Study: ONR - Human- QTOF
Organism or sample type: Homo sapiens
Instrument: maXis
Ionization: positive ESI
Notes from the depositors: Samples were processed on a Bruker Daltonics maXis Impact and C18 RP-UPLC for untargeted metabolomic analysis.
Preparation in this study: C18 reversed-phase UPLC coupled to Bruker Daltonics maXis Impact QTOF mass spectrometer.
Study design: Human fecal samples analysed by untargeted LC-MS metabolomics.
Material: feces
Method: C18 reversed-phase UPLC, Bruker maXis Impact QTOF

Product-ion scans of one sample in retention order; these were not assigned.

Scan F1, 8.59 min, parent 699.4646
300.908  3
633.466  3
697.468  3
699.466  100

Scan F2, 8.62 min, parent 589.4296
205.121  2
287.199  2
307.264  7
308.263  2
325.210  4
519.262  3
558.018  3
575.508  2
587.356  3
587.381  3
587.421  4
587.547  26
589.429  100

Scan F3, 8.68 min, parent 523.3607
267.125  1
325.208  1
521.323  3
523.361  100

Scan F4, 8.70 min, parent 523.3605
136.118  3
441.340  6
521.363  4
523.360  100

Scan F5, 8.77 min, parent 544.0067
119.087  8
142.940  15
200.955  10
284.269  7
544.006  100

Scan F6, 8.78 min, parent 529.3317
119.087  9
219.140  8
527.371  8
529.331  100

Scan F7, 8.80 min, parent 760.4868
508.329  1
758.000  2
758.400  1
760.486  100

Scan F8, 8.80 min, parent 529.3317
119.087  26
529.331  100

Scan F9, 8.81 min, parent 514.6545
457.209  15
514.655  100

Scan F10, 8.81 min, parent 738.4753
82.945  1
735.460  1
735.528  4
736.457  1
736.503  2
738.472  100

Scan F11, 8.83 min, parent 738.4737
485.365  1
735.457  1
735.526  3
736.329  1
736.520  1
738.474  100

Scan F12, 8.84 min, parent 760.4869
226.947  3
694.443  3
716.455  3
757.487  3
758.496  3
760.486  100

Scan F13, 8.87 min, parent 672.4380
102.068  1
133.087  3
144.077  1
177.113  1
210.113  1
669.412  1
670.455  1
672.435  100

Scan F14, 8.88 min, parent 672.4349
89.061  1
133.086  1
144.080  1
166.090  1
177.112  1
200.958  1
377.218  1
657.390  1
669.418  1
672.435  100

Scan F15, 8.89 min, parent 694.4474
89.059  1
133.082  1
144.077  1
216.922  1
311.292  2
691.496  18
692.447  1
692.498  10
694.447  100

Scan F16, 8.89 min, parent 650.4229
89.062  1
133.086  1
144.076  1
147.002  1
177.112  1
322.234  1
647.469  5
648.419  1
648.478  2
650.421  100

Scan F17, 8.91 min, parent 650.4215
133.084  1
144.077  1
281.133  1
647.471  16
648.477  6
650.421  100

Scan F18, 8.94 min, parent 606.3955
144.076  1
166.087  1
177.119  1
283.268  1
311.143  1
323.142  1
377.215  1
590.443  1
603.344  1
603.385  1
603.443  15
604.383  1
604.450  6
606.394  100

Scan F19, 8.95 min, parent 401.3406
95.086  4
121.063  5
123.043  8
137.060  100
138.061  17
163.074  11
177.093  38
178.095  5
178.986  4
191.107  21
237.110  6
283.266  6
311.295  14
327.229  9
399.214  7
399.317  4

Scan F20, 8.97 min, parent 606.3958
89.058  1
133.092  1
223.095  1
251.124  1
255.128  1
281.134  1
283.265  1
603.444  15
604.361  1
604.444  7
606.394  100

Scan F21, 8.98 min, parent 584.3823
73.030  1
81.069  1
133.090  1
140.068  2
177.109  1
197.081  1
223.103  1
255.233  1
301.210  1
309.134  1
311.295  1
323.147  1
377.219  1
413.977  1
419.258  1
535.340  3
536.345  1
558.027  1
581.388  1
582.378  1
582.616  1
584.381  100

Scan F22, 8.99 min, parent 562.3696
123.041  1
133.088  1
140.070  1
197.082  1
281.297  1
282.279  5
283.117  1
283.283  1
299.302  1
302.215  1
309.326  2
310.313  9
311.318  1
327.334  1
337.237  1
377.224  1
559.416  20
559.530  1
560.423  8
562.368  100

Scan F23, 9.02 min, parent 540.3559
166.089  1
209.079  1
223.063  1
225.043  1
256.261  1
267.003  1
268.996  1
281.050  1
299.060  1
311.296  1
355.069  3
356.071  1
357.069  1
367.170  1
393.222  1
508.273  1
537.281  2
537.342  1
538.286  1
538.346  1
538.620  1
540.355  100

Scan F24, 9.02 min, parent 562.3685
281.295  1
282.277  8
283.284  1
299.306  2
309.273  1
309.328  3
310.311  5
311.310  1
327.336  2
559.133  10
559.350  1
559.419  16
559.510  2
560.130  9
560.421  5
562.368  100

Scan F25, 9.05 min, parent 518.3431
137.054  1
184.889  1
443.226  1
515.393  20
516.400  6
518.343  100

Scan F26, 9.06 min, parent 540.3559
95.085  2
149.135  2
163.150  1
200.952  2
223.063  3
225.045  4
282.052  1
285.008  4
286.016  2
299.063  3
311.291  1
355.070  5
356.070  3
357.068  2
437.274  2
537.283  3
538.276  2
538.349  1
538.389  1
538.593  2
540.356  100

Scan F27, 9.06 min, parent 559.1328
223.065  5
235.130  4
255.121  5
285.007  6
357.065  6
440.323  5
557.289  6
559.128  100

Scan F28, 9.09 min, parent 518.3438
123.040  6
140.067  4
144.078  3
181.081  3
197.079  4
209.077  4
309.279  5
310.287  4
311.142  4
327.228  3
515.391  10
516.368  3
516.401  6
518.343  100

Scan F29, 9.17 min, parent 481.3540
83.085  5
97.100  6
109.102  5
125.096  14
137.057  5
163.074  6
171.104  6
177.088  5
181.085  5
209.081  8
221.119  4
235.137  4
237.113  5
323.149  6
479.352  9
481.356  100

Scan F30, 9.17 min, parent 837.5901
181.083  2
193.123  2
197.082  2
235.134  2
327.229  3
835.518  4
837.591  100

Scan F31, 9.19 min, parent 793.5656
325.126  2
789.549  4
790.467  3
790.568  16
791.501  4
791.567  5
793.563  100

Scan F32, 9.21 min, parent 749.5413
147.116  4
195.098  5
205.123  4
275.193  3
307.144  3
309.135  3
319.227  3
339.268  7
357.279  24
358.281  10
412.291  5
732.516  4
746.475  3
747.684  3
749.541  100

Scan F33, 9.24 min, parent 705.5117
184.075  4
209.078  4
306.274  4
703.473  6
705.513  100

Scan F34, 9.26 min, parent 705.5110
184.074  7
337.254  5
703.483  8
705.513  100

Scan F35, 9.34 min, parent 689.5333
99.080  7
109.103  4
123.116  7
149.133  5
153.088  4
155.108  4
161.134  5
163.147  10
165.127  6
177.128  6
177.163  4
181.158  6
187.149  7
189.165  6
223.170  5
245.156  6
247.175  5
261.219  6
279.232  100
280.234  23
297.245  18
311.275  7
339.267  9
355.258  8
356.264  9
357.279  38
358.281  11
359.285  8
657.502  4
687.421  5
687.491  6

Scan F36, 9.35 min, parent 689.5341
99.080  4
107.085  4
131.086  4
133.101  4
135.117  5
137.133  13
147.116  6
149.137  3
150.137  5
161.132  5
163.147  8
179.146  4
201.163  4
223.167  5
243.210  6
261.184  7
261.222  9
279.233  100
280.236  15
297.245  7
309.265  8
321.257  4
339.266  5
355.262  13
357.279  45
358.283  12
687.484  4

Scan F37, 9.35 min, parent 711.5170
335.218  2
337.237  25
338.234  3
414.308  5
709.141  2
709.503  7
711.518  100

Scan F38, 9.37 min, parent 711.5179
209.076  5
229.158  3
337.235  26
338.235  5
414.301  4
709.488  9
711.518  100

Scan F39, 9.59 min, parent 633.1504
123.043  2
223.064  3
224.064  4
225.065  2
255.124  2
268.997  3
287.008  3
293.138  2
295.160  2
299.060  2
300.057  2
301.072  2
329.240  5
355.076  3
355.177  2
356.070  3
357.065  5
358.070  2
373.101  2
631.456  5
633.150  100

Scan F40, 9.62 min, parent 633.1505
181.083  2
184.886  1
223.063  4
224.066  2
225.065  2
227.129  1
287.008  3
299.065  4
355.075  3
356.060  2
357.076  3
431.091  2
629.454  1
631.438  2
633.150  100
